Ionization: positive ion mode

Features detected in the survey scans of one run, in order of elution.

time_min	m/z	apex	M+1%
16.70	684.624	2.7e1	-
16.70	746.725	2.5e1	-
16.70	724.668	1.9e1	-
16.70	385.281	1.7e1	-
16.71	610.162	8.3e1	-
16.71	430.901	8.1e1	-
16.71	510.485	5.5e1	-
16.71	671.597	4.1e1	-
16.71	627.534	3.8e1	-
16.71	615.131	2.7e1	-
16.71	722.717	2.2e1	-
16.71	611.504	2.1e1	-
16.72	551.528	3.6e1	-
16.72	525.504	3.4e1	-
16.72	482.468	3.1e1	-
16.72	326.871	2.3e1	-
16.72	486.493	1.5e1	-
16.73	660.625	7.4e1	-
16.73	621.592	7.0e1	-
16.73	579.547	5.4e1	-
16.73	589.531	5.1e1	-
16.73	601.537	3.9e1	-
16.73	528.522	2.7e1	-
16.73	701.642	2.3e1	-
16.73	136.018	1.4e1	-
16.73	662.630	7.4e1	-
16.73	560.503	6.2e1	-
16.73	534.480	5.7e1	-
16.73	647.611	4.8e1	-
16.73	645.577	4.6e1	-
16.73	518.439	2.7e1	-
16.73	585.510	2.6e1	-
16.73	401.918	2.1e1	-
16.73	371.331	1.4e1	-
16.74	582.581	8.1e1	-
16.74	565.530	5.3e1	-
16.74	657.574	4.7e1	-
16.74	149.024	2.7e1	-
16.74	504.442	2.7e1	-
16.74	639.659	2.7e1	-
16.74	802.764	2.3e1	-
16.74	625.171	2.0e1	-
16.74	708.491	1.7e1	-
16.75	265.958	5.8e1	-
16.75	406.322	5.4e1	-
16.75	642.574	5.2e1	-
16.75	626.594	4.9e1	-
16.75	575.509	4.6e1	-
16.75	641.569	3.5e1	-
16.75	542.538	2.4e1	-
16.76	595.581	5.7e1	-
16.76	129.987	3.7e1	-
16.76	669.602	3.2e1	-
16.76	143.067	3.0e1	-
16.77	658.606	7.0e1	-
16.77	602.556	6.4e1	-
16.77	526.522	6.1e1	50
16.77	600.540	4.8e1	-
16.77	631.579	4.5e1	-
16.77	613.503	3.1e1	-
16.77	509.475	2.4e1	-
16.77	585.599	1.5e1	-
16.78	157.080	6.7e1	-
16.78	607.576	6.0e1	-
16.78	638.622	5.9e1	-
16.78	524.507	5.6e1	-
16.78	521.474	2.7e1	-
16.78	723.611	2.0e1	-
16.78	809.824	1.8e1	-
16.79	662.642	7.8e1	-
16.79	637.626	6.1e1	-
16.79	645.588	5.6e1	-
16.79	628.568	5.6e1	-
16.79	704.683	5.4e1	-
16.79	569.557	5.0e1	-
16.79	577.538	4.4e1	-
16.79	643.560	4.3e1	-
16.79	601.529	4.0e1	-
16.79	484.470	2.7e1	-
16.79	507.453	2.0e1	-
16.79	756.739	1.6e1	-
16.79	591.549	6.7e1	-
16.79	524.499	5.7e1	-
16.79	603.539	5.3e1	-
16.79	656.595	5.0e1	-
16.79	551.513	4.4e1	-
16.79	511.498	2.5e1	-
16.79	743.675	1.8e1	-
16.79	611.469	1.7e1	-
16.80	678.661	6.8e1	-
16.80	621.600	6.0e1	-
16.80	659.607	4.3e1	-
16.80	561.501	4.0e1	-
16.80	496.478	3.6e1	-
16.80	657.587	3.5e1	-
16.80	338.334	3.0e1	-
16.80	598.619	2.3e1	-
16.80	738.673	2.1e1	-
16.81	538.517	8.5e1	-
16.81	652.644	7.4e1	-
16.81	572.504	3.6e1	-
16.81	517.420	2.2e1	-
16.81	585.485	2.2e1	-
16.81	528.531	2.1e1	-
16.81	509.460	1.8e1	-
16.81	170.093	1.5e1	-
16.82	313.230	2.9e1	-
16.82	466.422	1.7e1	-
16.83	144.982	6.5e1	-
16.83	642.584	6.2e1	-
16.83	690.681	5.4e1	-
16.83	619.432	3.0e1	-
16.83	695.708	2.3e1	-
16.84	607.585	6.9e1	-
16.84	623.596	6.4e1	-
16.84	677.633	3.9e1	-
16.84	570.577	3.3e1	-
16.84	663.442	2.7e1	-
16.84	470.449	2.1e1	-
16.84	157.078	7.1e1	-
16.84	534.486	6.5e1	-
16.84	614.539	6.1e1	-
16.84	526.512	5.9e1	-
16.84	512.505	4.1e1	-
16.84	443.331	2.6e1	-
16.84	359.226	2.3e1	-
16.85	548.496	6.4e1	-
16.85	549.499	4.4e1	-
16.85	555.551	3.4e1	-
16.85	129.984	3.3e1	-
16.85	422.330	2.3e1	-
16.86	624.619	7.6e1	-
16.86	574.514	5.7e1	-
16.86	583.598	3.2e1	-
16.86	478.418	1.6e1	-
16.87	685.614	3.5e1	-
16.87	669.581	3.2e1	-
16.88	602.541	6.9e1	-
16.88	670.599	4.7e1	-
16.88	712.651	3.6e1	-
16.88	751.499	1.5e1	-
16.89	550.517	8.7e1	-
16.89	430.902	8.3e1	-
16.89	631.574	5.9e1	-
16.89	663.637	5.3e1	-
16.89	561.494	4.6e1	-
16.89	673.634	3.6e1	-
16.89	529.429	3.4e1	-
16.89	634.854	3.2e1	-
16.89	495.456	2.3e1	-
16.89	870.742	1.7e1	-
16.90	659.607	5.8e1	-
16.90	577.529	5.5e1	-
16.90	537.507	4.5e1	-
16.90	532.455	4.3e1	-
16.90	146.977	3.8e1	-
16.90	102.089	2.4e1	-
16.90	464.404	1.6e1	-
16.90	664.650	6.6e1	-
16.90	684.627	4.5e1	-
16.90	651.628	4.1e1	-
16.90	720.684	3.4e1	-
16.90	506.450	3.0e1	-
16.90	584.495	2.2e1	-
16.91	616.561	7.8e1	-
16.91	674.635	7.4e1	-
16.91	603.538	5.5e1	-
16.91	663.632	5.1e1	-
16.91	563.510	4.8e1	-
16.91	498.491	4.2e1	-
16.91	696.634	3.4e1	-
16.91	691.677	3.0e1	-
16.91	447.892	1.8e1	-
16.92	660.619	8.5e1	56
16.92	539.517	4.5e1	-
16.92	535.491	3.4e1	-
16.92	551.166	2.8e1	-
16.92	514.510	2.7e1	-
16.92	557.464	1.9e1	-
16.93	638.628	7.0e1	-
16.93	619.574	6.5e1	-
16.93	570.568	4.3e1	-
16.93	521.469	3.2e1	-
16.93	539.140	2.4e1	-
16.93	519.459	1.7e1	-
16.94	538.512	6.8e1	-
16.94	605.557	6.7e1	-
16.94	676.640	6.5e1	-
16.94	115.083	5.8e1	-
16.94	560.492	5.2e1	-
16.94	627.537	4.1e1	-
16.94	684.614	3.9e1	-
16.94	655.568	2.8e1	-
16.94	726.672	2.8e1	-
16.94	682.596	2.7e1	-
16.94	327.243	1.6e1	-
16.95	644.587	7.2e1	-
16.95	524.501	6.4e1	-
16.95	567.548	5.5e1	-
16.95	600.533	5.4e1	-
